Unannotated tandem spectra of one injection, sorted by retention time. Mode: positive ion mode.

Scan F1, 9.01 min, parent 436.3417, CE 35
390.9845 [100]

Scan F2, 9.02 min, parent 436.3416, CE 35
390.9391 [100]

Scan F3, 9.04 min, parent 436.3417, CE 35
390.9297 [100]

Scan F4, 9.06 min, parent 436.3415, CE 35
390.3304 [8]
390.9369 [100]

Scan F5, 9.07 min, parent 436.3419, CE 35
390.9598 [100]

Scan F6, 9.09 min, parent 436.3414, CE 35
390.9259 [100]

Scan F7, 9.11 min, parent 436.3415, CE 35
390.9570 [100]

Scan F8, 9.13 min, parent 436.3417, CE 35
390.9596 [100]

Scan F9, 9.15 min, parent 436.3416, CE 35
390.9548 [100]

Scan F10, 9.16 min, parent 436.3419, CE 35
390.9691 [100]

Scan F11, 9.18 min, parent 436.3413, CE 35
390.9825 [100]

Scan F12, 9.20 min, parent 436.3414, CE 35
390.9019 [100]

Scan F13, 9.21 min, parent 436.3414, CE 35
390.9170 [100]

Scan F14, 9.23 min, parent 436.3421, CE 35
390.9611 [100]

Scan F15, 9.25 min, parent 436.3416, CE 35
390.9857 [100]

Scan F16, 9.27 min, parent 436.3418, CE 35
390.9546 [100]

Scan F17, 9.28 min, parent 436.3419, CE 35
390.9523 [100]

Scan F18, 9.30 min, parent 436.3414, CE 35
390.9387 [100]

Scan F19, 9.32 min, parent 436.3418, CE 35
390.9910 [100]

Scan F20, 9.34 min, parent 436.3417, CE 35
390.3947 [11]
390.9961 [100]

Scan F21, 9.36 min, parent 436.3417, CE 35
390.9640 [100]

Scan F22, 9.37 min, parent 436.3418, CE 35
390.8920 [100]

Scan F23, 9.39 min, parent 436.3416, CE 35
390.3852 [8]
391.0065 [100]

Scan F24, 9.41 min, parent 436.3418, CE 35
390.9261 [100]

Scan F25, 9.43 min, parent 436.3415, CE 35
390.9684 [100]

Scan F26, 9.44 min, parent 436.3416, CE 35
390.9591 [100]

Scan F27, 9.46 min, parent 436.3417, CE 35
390.9064 [100]

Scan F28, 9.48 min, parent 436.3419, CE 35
390.9202 [100]

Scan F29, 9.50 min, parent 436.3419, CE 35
390.9103 [100]

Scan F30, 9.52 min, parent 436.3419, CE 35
390.9563 [100]

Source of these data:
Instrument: LTQ-FT (Thermo Fisher Scientific)
Sample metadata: blank injection
Project: Lotus japonicus flower metabolite analysis
Accession: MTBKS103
